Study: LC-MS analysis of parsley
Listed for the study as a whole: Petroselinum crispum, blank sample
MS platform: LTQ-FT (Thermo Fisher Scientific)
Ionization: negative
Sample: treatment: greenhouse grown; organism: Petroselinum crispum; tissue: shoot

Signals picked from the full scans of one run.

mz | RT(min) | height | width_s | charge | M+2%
736.191 | 44.86 | 4.9e4 | 17 | 1 | -
877.298 | 44.86 | 2.8e4 | 17 | 1 | -
369.119 | 44.86 | 2.3e4 | 22 | - | -
481.230 | 44.86 | 1.9e4 | 20 | 1 | -
841.408 | 44.86 | 1.8e4 | 31 | 1 | -
475.183 | 44.86 | 1.8e4 | 20 | - | -
623.141 | 44.90 | 4.6e4 | 15 | 1 | -
1203.378 | 44.90 | 3.7e4 | 15 | 1 | 19
729.391 | 44.90 | 2.8e4 | 17 | 1 | -
587.235 | 44.90 | 1.8e4 | 22 | - | -
943.402 | 44.93 | 5.9e4 | 19 | 1 | -
683.183 | 44.93 | 4.2e4 | 15 | 1 | -
881.402 | 44.93 | 3.2e4 | 13 | 1 | -
727.303 | 44.97 | 7.0e4 | 12 | 1 | -
463.219 | 44.97 | 6.7e4 | 17 | 1 | -
1179.436 | 44.97 | 2.7e4 | 12 | 1 | -
477.198 | 44.97 | 2.6e4 | 29 | 1 | -
526.194 | 44.97 | 2.3e4 | 15 | - | -
597.313 | 44.97 | 1.9e4 | 12 | - | -
559.167 | 45.00 | 9.6e4 | 19 | 1 | -
963.371 | 45.00 | 3.8e4 | 12 | 1 | 17
881.366 | 45.00 | 2.2e4 | 12 | 1 | -
1013.482 | 45.00 | 1.9e4 | 10 | 1 | -
917.367 | 45.00 | 1.8e4 | 12 | - | -
1053.513 | 45.04 | 4.2e4 | 10 | 1 | -
891.423 | 45.04 | 3.7e4 | 12 | 1 | -
1107.414 | 45.04 | 2.2e4 | 12 | 1 | -
865.408 | 45.04 | 2.1e4 | 14 | 1 | -
1191.472 | 45.04 | 1.9e4 | 10 | 1 | -
981.456 | 45.04 | 1.8e4 | 12 | - | -
566.246 | 45.07 | 4.9e4 | 14 | 1 | -
465.271 | 45.07 | 4.8e4 | 17 | 1 | -
935.413 | 45.07 | 4.2e4 | 14 | 1 | -
539.227 | 45.07 | 2.5e4 | 14 | - | -
1315.452 | 45.07 | 2.3e4 | 12 | 1 | -
1007.434 | 45.07 | 2.3e4 | 13 | 1 | -
969.528 | 45.07 | 2.1e4 | 12 | 1 | -
917.403 | 45.07 | 1.9e4 | 14 | 1 | -
919.419 | 45.10 | 5.7e4 | 14 | 1 | -
589.250 | 45.10 | 5.4e4 | 14 | 1 | -
767.204 | 45.10 | 4.8e4 | 34 | 1 | -
603.193 | 45.10 | 4.0e4 | 16 | 1 | -
717.225 | 45.10 | 2.4e4 | 13 | - | -
875.356 | 45.10 | 2.0e4 | 18 | 1 | -
923.247 | 45.10 | 1.9e4 | 14 | 1 | -
589.290 | 45.14 | 8.3e4 | 14 | 1 | -
415.161 | 45.14 | 3.5e4 | 17 | 1 | -
769.386 | 45.14 | 2.9e4 | 38 | 1 | -
669.240 | 45.14 | 2.6e4 | 14 | 1 | -
665.342 | 45.17 | 7.4e4 | 12 | 1 | -
733.220 | 45.17 | 7.1e4 | 14 | 1 | 11
371.171 | 45.17 | 4.4e4 | 17 | 1 | -
977.444 | 45.17 | 4.2e4 | 18 | 1 | -
650.021 | 45.17 | 2.3e4 | 17 | - | -
629.245 | 45.17 | 1.8e4 | 19 | 1 | -
585.183 | 45.21 | 4.7e4 | 17 | 1 | -
579.136 | 45.21 | 2.7e4 | 14 | 1 | -
661.271 | 45.21 | 1.8e4 | 14 | - | -
736.671 | 45.24 | 1.8e4 | 38 | - | -
581.152 | 45.24 | 1.8e4 | 63 | - | -
1017.440 | 45.27 | 8.5e4 | 12 | 1 | -
547.204 | 45.27 | 4.5e4 | 12 | 1 | -
1247.312 | 45.27 | 3.0e4 | 10 | 1 | -
651.267 | 45.27 | 2.7e4 | 16 | - | -
813.376 | 45.27 | 1.8e4 | 15 | 1 | -
485.167 | 45.31 | 7.4e4 | 17 | 1 | -
699.381 | 45.31 | 6.1e4 | 12 | 1 | -
653.151 | 45.31 | 4.9e4 | 21 | 1 | -
827.297 | 45.31 | 4.0e4 | 10 | 1 | -
883.382 | 45.31 | 3.8e4 | 12 | 1 | -
697.162 | 45.31 | 3.8e4 | 21 | 1 | -
811.361 | 45.31 | 3.3e4 | 12 | 1 | -
581.588 | 45.31 | 2.8e4 | 38 | - | -
735.243 | 45.31 | 2.1e4 | 17 | 1 | -
613.898 | 45.31 | 2.0e4 | 25 | - | -
1019.456 | 45.35 | 8.0e4 | 19 | 1 | 19
781.350 | 45.35 | 3.9e4 | 15 | 1 | -
593.282 | 45.35 | 3.2e4 | 44 | 1 | -
1089.331 | 45.35 | 3.1e4 | 11 | 1 | -
693.277 | 45.35 | 1.9e4 | 35 | - | -
635.126 | 45.38 | 6.7e4 | 17 | 1 | -
813.186 | 45.38 | 4.0e4 | 15 | 1 | -
611.162 | 45.38 | 3.5e4 | 15 | 1 | -
581.319 | 45.38 | 2.8e4 | 19 | - | -
839.298 | 45.38 | 2.0e4 | 17 | 1 | -
375.166 | 45.42 | 9.6e4 | 15 | 1 | -
567.172 | 45.42 | 5.8e4 | 13 | 1 | -
763.267 | 45.42 | 4.4e4 | 17 | 1 | -
513.256 | 45.42 | 1.8e4 | 15 | - | -
761.251 | 45.46 | 8.9e4 | 17 | 1 | -
515.178 | 45.46 | 6.7e4 | 13 | 1 | -
827.355 | 45.46 | 5.6e4 | 15 | 1 | -
567.339 | 45.46 | 4.6e4 | 11 | 1 | -
425.146 | 45.46 | 4.3e4 | 13 | 1 | -
561.183 | 45.46 | 4.3e4 | 13 | 1 | -
549.220 | 45.46 | 4.1e4 | 15 | 1 | -
497.167 | 45.46 | 2.3e4 | 17 | - | -
997.321 | 45.46 | 2.2e4 | 11 | 1 | -
933.324 | 45.49 | 8.0e4 | 11 | 1 | -
761.324 | 45.49 | 7.6e4 | 11 | 1 | -
1247.369 | 45.49 | 6.7e4 | 11 | 1 | 22
1125.295 | 45.49 | 4.2e4 | 13 | 1 | -
947.339 | 45.49 | 3.8e4 | 11 | 1 | -
781.219 | 45.49 | 3.5e4 | 13 | 1 | -
549.183 | 45.49 | 3.3e4 | 15 | 1 | -
807.293 | 45.49 | 2.2e4 | 11 | - | -
599.256 | 45.49 | 1.8e4 | 11 | - | -
895.381 | 45.49 | 1.8e4 | 13 | - | -
953.496 | 45.49 | 1.8e4 | 9 | - | -
1227.306 | 45.52 | 5.0e4 | 11 | 1 | -
897.433 | 45.52 | 5.0e4 | 8 | 1 | -
913.262 | 45.52 | 4.7e4 | 11 | 1 | -
927.277 | 45.52 | 4.7e4 | 11 | 1 | -
345.156 | 45.52 | 4.6e4 | 20 | - | -
465.198 | 45.52 | 3.6e4 | 13 | - | -
857.309 | 45.52 | 3.2e4 | 11 | 1 | -
1243.358 | 45.52 | 2.2e4 | 17 | 1 | -
1277.380 | 45.52 | 2.1e4 | 11 | - | -
933.434 | 45.52 | 2.1e4 | 13 | - | -
741.262 | 45.52 | 2.0e4 | 11 | - | -
525.183 | 45.52 | 2.0e4 | 15 | - | -
837.246 | 45.52 | 1.8e4 | 9 | - | -
847.325 | 45.52 | 1.8e4 | 17 | - | -
877.371 | 45.56 | 5.2e4 | 11 | 1 | -
849.341 | 45.56 | 3.7e4 | 24 | 1 | -
935.413 | 45.56 | 3.3e4 | 13 | 1 | -
1091.347 | 45.56 | 3.2e4 | 11 | - | -
1105.232 | 45.56 | 3.1e4 | 11 | 1 | -
1295.486 | 45.56 | 2.7e4 | 11 | - | -
827.262 | 45.56 | 2.5e4 | 15 | - | -
877.298 | 45.56 | 2.1e4 | 11 | - | -
1285.350 | 45.56 | 1.8e4 | 15 | - | -
1275.423 | 45.60 | 6.9e4 | 11 | 1 | 26
633.241 | 45.60 | 6.1e4 | 15 | 1 | -
659.184 | 45.60 | 5.3e4 | 13 | 1 | -
1137.353 | 45.60 | 4.0e4 | 11 | 1 | -
985.320 | 45.60 | 2.7e4 | 13 | 1 | -
617.173 | 45.60 | 2.6e4 | 17 | 1 | -
589.251 | 45.60 | 2.5e4 | 22 | - | -
1065.405 | 45.60 | 2.1e4 | 11 | 1 | -
480.464 | 45.60 | 1.9e4 | 66 | - | -
581.611 | 45.63 | 6.9e4 | 18 | - | -
1223.297 | 45.63 | 6.4e4 | 15 | 1 | -
1129.328 | 45.63 | 6.1e4 | 13 | 1 | 19
1071.286 | 45.63 | 5.8e4 | 15 | 1 | -
1097.301 | 45.63 | 5.2e4 | 13 | 1 | -
1333.464 | 45.63 | 5.1e4 | 15 | 1 | -
1127.312 | 45.63 | 4.6e4 | 13 | 1 | -
1029.274 | 45.63 | 2.3e4 | 13 | - | -
937.284 | 45.63 | 2.2e4 | 11 | - | -
413.146 | 45.63 | 2.0e4 | 17 | - | -
381.058 | 45.63 | 1.8e4 | 22 | - | -
1117.291 | 45.67 | 8.7e4 | 15 | 1 | 17
651.158 | 45.67 | 5.9e4 | 15 | 1 | -
1103.384 | 45.67 | 5.5e4 | 15 | 1 | -
843.230 | 45.67 | 5.1e4 | 15 | 1 | -
1235.298 | 45.67 | 4.8e4 | 15 | 1 | 32
1045.342 | 45.67 | 4.7e4 | 15 | 1 | -
962.255 | 45.67 | 4.7e4 | 56 | - | -
902.271 | 45.67 | 2.8e4 | 11 | - | -
885.303 | 45.67 | 2.1e4 | 15 | - | -
518.094 | 45.67 | 1.8e4 | 53 | - | -
1371.446 | 45.70 | 9.4e4 | 13 | 1 | 28
325.093 | 45.70 | 8.8e4 | 11 | 1 | -
621.147 | 45.70 | 8.3e4 | 15 | 1 | -
581.590 | 45.70 | 7.3e4 | 11 | - | -
1281.340 | 45.70 | 6.8e4 | 11 | 1 | 20
650.011 | 45.70 | 6.1e4 | 13 | - | -
964.836 | 45.70 | 5.1e4 | 56 | - | -
613.895 | 45.70 | 4.7e4 | 11 | - | -
480.443 | 45.70 | 4.3e4 | 18 | - | -
690.639 | 45.70 | 4.0e4 | 41 | - | -
552.512 | 45.70 | 3.8e4 | 20 | - | -
442.010 | 45.70 | 2.9e4 | 42 | - | -
563.839 | 45.70 | 2.8e4 | 56 | - | -
1087.317 | 45.70 | 2.7e4 | 13 | - | -
674.489 | 45.70 | 2.2e4 | 51 | - | -
469.148 | 45.70 | 2.1e4 | 20 | - | -
845.086 | 45.70 | 2.1e4 | 73 | - | -
520.719 | 45.70 | 2.0e4 | 51 | - | -
520.342 | 45.70 | 1.9e4 | 27 | - | -
966.132 | 45.70 | 1.9e4 | 56 | - | -
613.932 | 45.74 | 5.1e4 | 18 | - | -
677.029 | 45.74 | 3.8e4 | 56 | - | -
187.861 | 45.74 | 3.0e4 | 9 | - | -
518.841 | 45.74 | 3.0e4 | 56 | - | -
480.494 | 45.74 | 2.5e4 | 56 | - | -
176.252 | 45.74 | 2.5e4 | 9 | - | -
407.135 | 45.74 | 2.0e4 | 20 | - | -
559.454 | 45.74 | 1.9e4 | 53 | - | -
1085.336 | 45.74 | 1.9e4 | 13 | - | -
671.969 | 45.74 | 1.8e4 | 24 | - | -
829.278 | 45.78 | 9.2e4 | 13 | 1 | -
843.105 | 45.78 | 6.4e4 | 58 | - | -
933.362 | 45.78 | 6.1e4 | 13 | 1 | -
470.131 | 45.78 | 5.5e4 | 13 | - | -
612.651 | 45.78 | 4.6e4 | 56 | - | -
519.216 | 45.78 | 4.2e4 | 53 | 1 | -
1229.287 | 45.78 | 4.2e4 | 7 | 1 | -
516.976 | 45.78 | 4.1e4 | 58 | - | -
